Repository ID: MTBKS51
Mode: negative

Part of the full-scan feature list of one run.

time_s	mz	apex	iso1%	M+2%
1014	1337.997	2.8e1	-	-
1014	1128.823	2.3e1	-	-
1014	136.896	2.0e1	-	-
1014	201.860	1.7e1	-	-
1014	585.404	7.3e1	52	-
1014	655.505	5.9e1	47	-
1014	919.670	4.1e1	-	-
1014	1080.817	2.9e1	-	-
1014	926.229	2.9e1	-	-
1014	1019.774	2.7e1	-	-
1014	1039.770	2.4e1	-	-
1014	125.936	1.3e1	-	-
1015	1212.904	5.1e1	-	-
1015	1156.856	4.0e1	-	-
1015	871.677	3.7e1	-	-
1015	1012.799	3.0e1	-	-
1015	719.558	2.4e1	-	-
1015	467.345	5.9e1	-	-
1015	557.373	4.7e1	-	-
1015	871.667	4.2e1	-	-
1015	712.517	3.3e1	-	-
1015	1142.830	2.9e1	-	-
1015	1167.853	2.8e1	-	-
1015	1020.792	2.3e1	-	-
1016	1103.850	5.5e1	-	-
1016	613.473	3.7e1	-	-
1016	875.694	3.5e1	-	-
1016	686.523	2.4e1	-	-
1016	1209.858	2.1e1	-	-
1016	1186.799	2.2e1	-	-
1017	693.522	3.9e1	-	-
1017	993.783	3.0e1	-	-
1017	1169.834	3.0e1	-	-
1017	423.327	2.9e1	-	-
1017	263.171	1.8e1	-	-
1017	599.381	5.0e1	-	-
1017	1177.894	3.5e1	-	-
1017	1283.931	2.6e1	-	-
1018	577.459	4.6e1	-	-
1018	1143.853	3.4e1	-	-
1018	803.571	2.6e1	-	-
1018	182.997	1.8e1	-	-
1018	1253.892	2.9e1	-	-
1018	1001.807	2.7e1	-	-
1018	1213.921	2.3e1	-	-
1019	820.504	5.7e1	-	-
1019	1104.853	3.9e1	-	-
1019	1352.029	2.7e1	-	-
1019	1127.847	2.6e1	-	-
1019	578.474	2.0e1	-	-
1019	765.448	7.6e1	-	-
1019	916.694	7.5e1	-	-
1019	835.525	7.5e1	-	-
1019	655.383	5.8e1	-	-
1019	485.293	5.5e1	-	-
1019	123.907	2.9e1	-	-
1019	688.413	2.6e1	-	-
1019	1090.811	2.4e1	-	-
1019	1052.789	2.1e1	-	-
1020	249.194	7.4e1	-	-
1020	819.509	6.8e1	-	-
1020	485.284	5.5e1	-	-
1020	836.539	3.9e1	-	-
1020	1164.868	2.4e1	-	-
1020	1197.921	6.9e1	-	-
1020	918.680	2.4e1	-	-
1021	722.472	3.2e1	-	-
1021	1353.996	2.9e1	-	-
1021	1187.834	2.3e1	-	-
1021	833.524	6.3e1	-	-
1021	1226.915	3.9e1	90	-
1022	1021.756	5.0e1	-	-
1022	899.689	3.3e1	-	-
1022	910.757	3.3e1	-	-
1022	1072.821	2.5e1	-	-
1022	725.538	6.4e1	-	-
1022	1104.866	6.4e1	-	-
1022	1109.865	5.7e1	-	-
1022	1118.857	5.4e1	-	-
1022	829.632	5.2e1	-	-
1022	1079.807	4.6e1	-	-
1022	1051.604	4.3e1	-	-
1022	1179.886	3.8e1	-	-
1022	1296.929	3.2e1	112	-
1022	991.783	3.1e1	-	-
1022	409.285	2.1e1	-	-
1023	1161.881	7.6e1	98	-
1023	495.352	6.6e1	-	-
1023	1239.919	6.3e1	-	-
1023	711.512	5.7e1	59	-
1023	923.711	5.5e1	-	-
1023	995.792	5.0e1	-	-
1023	830.621	4.9e1	-	-
1023	1873.207	4.9e1	-	-
1023	613.460	4.8e1	-	-
1023	1145.851	4.8e1	-	-
1023	790.580	4.7e1	-	-
1023	956.574	4.3e1	-	-
1023	801.598	3.9e1	-	-
1023	996.779	3.6e1	-	-
1023	1009.783	3.3e1	-	-
1023	1099.840	3.3e1	-	-
1023	1025.807	3.0e1	-	-
1023	125.907	2.4e1	-	-
1023	1063.802	7.3e1	-	-
1023	1064.819	7.1e1	-	-
1023	1131.853	6.4e1	-	-
1023	968.828	6.2e1	-	-
1023	971.562	6.2e1	-	-
1023	1139.850	5.4e1	-	-
1023	1212.909	5.1e1	-	-
1023	1011.801	5.0e1	-	-
1023	1138.857	4.7e1	-	-
1023	993.789	4.7e1	-	-
1023	1338.018	4.4e1	-	-
1023	1165.858	3.8e1	-	-
1023	1281.922	3.5e1	-	-
1023	1167.838	3.4e1	-	-
1023	1057.807	3.3e1	-	-
1023	818.605	2.7e1	-	-
1023	941.740	2.6e1	-	-
1024	972.549	6.1e1	-	-
1024	113.932	5.8e1	-	-
1024	641.449	5.8e1	-	-
1024	930.708	5.4e1	-	-
1024	1225.914	5.4e1	-	-
1024	997.794	4.7e1	-	-
1024	1005.781	4.5e1	-	-
1024	1153.857	4.3e1	74	-
1024	871.487	3.6e1	-	-
1024	1282.973	3.5e1	-	-
1024	1440.015	3.5e1	-	-
1024	136.899	3.1e1	-	-
1024	1214.908	2.7e1	-	-
1024	1073.819	2.6e1	-	-
1024	1065.556	2.2e1	-	-
1024	1077.811	7.4e1	-	-
1024	1025.565	2.7e1	-	-
1025	955.529	6.6e1	-	-
1025	1163.881	5.9e1	-	-
1025	1442.044	2.8e1	-	-
1025	876.471	6.7e1	-	-
1025	144.928	6.5e1	-	-
1025	911.535	6.2e1	-	-
1026	874.671	4.1e1	-	-
1026	1069.789	3.6e1	-	-
1026	846.459	3.2e1	-	-
1026	102.936	1.8e1	-	-
1026	915.493	6.5e1	-	-
1026	954.744	2.8e1	-	-
1026	1218.842	2.0e1	-	-
1027	816.604	4.9e1	-	-
1027	485.294	4.7e1	-	-
1027	909.746	4.5e1	-	-
1027	945.712	2.9e1	-	-
1027	861.623	4.4e1	-	-
1027	971.551	3.5e1	-	-
1027	939.737	2.5e1	-	-
1028	1117.858	6.5e1	-	-
1028	199.857	4.0e1	-	-
1028	1143.840	4.0e1	-	-
1028	438.347	5.7e1	-	-
1028	200.861	5.6e1	-	-
1028	917.706	5.2e1	-	-
1028	628.475	3.0e1	-	-
1028	713.189	2.6e1	-	-
1028	1167.811	2.1e1	-	-
1029	1161.866	7.2e1	-	-
1029	1151.877	4.8e1	-	-
1029	1155.870	4.7e1	-	-
1029	395.273	3.3e1	-	-
1029	822.635	1.9e1	-	-
1030	1118.877	5.1e1	-	-
1030	711.527	4.2e1	-	-
1030	1340.006	3.4e1	-	-
1030	910.755	2.8e1	-	-
1030	932.717	2.4e1	-	-
1030	1088.816	2.2e1	-	-
1030	293.176	1.9e1	-	-
1030	1170.904	1.8e1	-	-
1030	1240.898	5.9e1	-	-
1030	997.803	4.5e1	-	-
1030	1352.010	3.6e1	-	-
1030	679.415	3.0e1	-	-
1030	656.495	2.4e1	-	-
1030	1067.800	2.4e1	-	-
1030	673.540	2.3e1	-	-
1030	114.936	2.1e1	-	-
1031	1150.869	6.0e1	-	-
1031	1132.857	5.9e1	-	-
1031	1069.774	4.4e1	-	-
1031	1099.835	4.1e1	-	-
1031	1153.856	3.9e1	-	-
1031	918.706	3.5e1	-	-
1031	1061.798	3.5e1	-	-
1031	1009.789	3.3e1	-	-
1031	1142.853	3.2e1	-	-
1031	833.637	2.9e1	-	-
1031	685.517	7.1e1	-	-
1031	1104.854	6.4e1	-	-
